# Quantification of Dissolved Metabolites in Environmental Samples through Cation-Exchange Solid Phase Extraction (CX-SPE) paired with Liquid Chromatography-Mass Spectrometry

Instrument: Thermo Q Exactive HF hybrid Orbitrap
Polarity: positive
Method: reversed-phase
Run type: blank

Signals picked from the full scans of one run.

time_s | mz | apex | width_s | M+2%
590 | 176.554 | 6.2e4 | 20 | -
590 | 317.269 | 5.2e4 | 3 | -
590 | 303.232 | 7.9e4 | 4 | -
591 | 528.412 | 7.9e4 | 3 | -
591 | 445.314 | 6.6e4 | 4 | -
591 | 209.077 | 1.8e5 | 5 | -
591 | 181.072 | 5.1e4 | 5 | -
592 | 168.010 | 9.8e4 | 397 | -
592 | 228.106 | 4.9e4 | 12 | -
592 | 111.021 | 3.3e5 | 4 | -
592 | 488.099 | 5.7e4 | 5 | -
593 | 267.172 | 7.1e4 | 3 | -
593 | 352.155 | 8.0e4 | 7 | -
593 | 94.547 | 9.8e4 | 5 | -
594 | 209.077 | 1.2e5 | 2 | -
594 | 273.091 | 6.7e4 | 5 | -
594 | 411.186 | 6.1e4 | 3 | -
594 | 111.021 | 3.6e5 | 4 | -
594 | 493.232 | 1.6e5 | 6 | -
594 | 200.201 | 1.4e5 | 3 | -
595 | 442.202 | 2.2e5 | 4 | -
595 | 502.242 | 1.7e5 | 4 | -
595 | 313.180 | 1.4e5 | 3 | -
595 | 315.253 | 1.1e5 | 6 | -
595 | 372.096 | 1.1e5 | 10 | -
595 | 470.233 | 5.7e4 | 4 | -
595 | 452.205 | 5.7e4 | 6 | -
595 | 222.526 | 8.3e4 | 4 | -
595 | 467.233 | 7.2e4 | 4 | -
595 | 461.215 | 7.0e4 | 4 | -
596 | 468.166 | 8.4e4 | 4 | -
596 | 374.254 | 5.6e4 | 4 | -
597 | 246.578 | 6.0e4 | 3 | -
597 | 430.202 | 3.2e5 | 3 | -
597 | 267.091 | 1.3e5 | 3 | -
597 | 239.623 | 8.4e4 | 8 | -
597 | 181.014 | 5.7e4 | 4 | -
597 | 373.089 | 5.2e4 | 7 | -
597 | 218.130 | 7.0e4 | 7 | -
598 | 167.549 | 1.3e5 | 19 | -
599 | 488.099 | 4.9e4 | 4 | -
599 | 274.036 | 2.4e5 | 4 | -
599 | 167.994 | 1.4e5 | 14 | -
599 | 222.526 | 8.3e4 | 11 | -
600 | 302.306 | 2.3e5 | 6 | -
601 | 467.213 | 7.9e4 | 3 | -
601 | 440.175 | 5.3e4 | 4 | -
601 | 444.197 | 4.8e4 | 3 | -
601 | 102.092 | 1.7e5 | 11 | -
601 | 458.197 | 1.5e5 | 5 | -
601 | 124.041 | 1.2e5 | 9 | -
601 | 218.102 | 1.1e5 | 4 | -
601 | 403.170 | 8.3e4 | 3 | -
602 | 303.232 | 5.1e4 | 4 | -
602 | 347.128 | 5.0e4 | 9 | -
603 | 141.014 | 9.9e4 | 381 | -
603 | 189.065 | 5.1e4 | 8 | -
603 | 111.021 | 3.7e5 | 5 | -
603 | 380.150 | 1.5e5 | 4 | -
603 | 183.988 | 4.8e4 | 2 | -
604 | 408.181 | 6.8e4 | 4 | -
606 | 298.253 | 5.6e4 | 25 | -
606 | 188.564 | 3.5e5 | 2 | -
606 | 181.015 | 6.8e4 | 22 | -
606 | 285.112 | 2.8e5 | 3 | -
606 | 301.216 | 4.9e4 | 4 | -
607 | 162.547 | 7.4e4 | 13 | -
607 | 313.228 | 5.7e4 | 9 | -
607 | 371.093 | 3.4e5 | 4 | -
607 | 488.226 | 3.0e5 | 4 | -
607 | 319.227 | 1.4e5 | 4 | -
607 | 453.217 | 1.0e5 | 4 | -
608 | 255.232 | 1.1e5 | 4 | -
608 | 438.190 | 1.0e5 | 3 | -
608 | 336.254 | 6.5e4 | 4 | -
608 | 183.989 | 4.8e4 | 7 | -
608 | 188.564 | 3.6e5 | 4 | -
608 | 479.216 | 2.7e5 | 4 | -
608 | 447.199 | 8.4e4 | 4 | -
608 | 303.232 | 5.2e4 | 5 | -
608 | 347.216 | 2.3e5 | 3 | -
608 | 95.050 | 2.7e5 | 2 | -
608 | 222.528 | 7.4e4 | 3 | -
609 | 102.092 | 1.7e5 | 6 | -
609 | 384.100 | 4.7e4 | 2 | -
609 | 209.077 | 9.8e4 | 3 | -
610 | 325.238 | 7.3e4 | 4 | -
610 | 258.279 | 1.9e5 | 3 | -
611 | 279.232 | 8.5e4 | 8 | -
612 | 209.077 | 1.2e5 | 5 | -
613 | 111.021 | 3.1e5 | 3 | -
613 | 95.050 | 2.7e5 | 17 | -
613 | 536.244 | 6.5e4 | 3 | -
613 | 119.050 | 4.8e4 | 6 | -
614 | 319.227 | 2.9e5 | 3 | -
614 | 222.526 | 7.8e4 | 10 | -
614 | 102.092 | 1.7e5 | 8 | -
614 | 458.197 | 1.4e5 | 6 | -
614 | 147.044 | 7.0e4 | 3 | -
614 | 240.631 | 5.0e4 | 3 | -
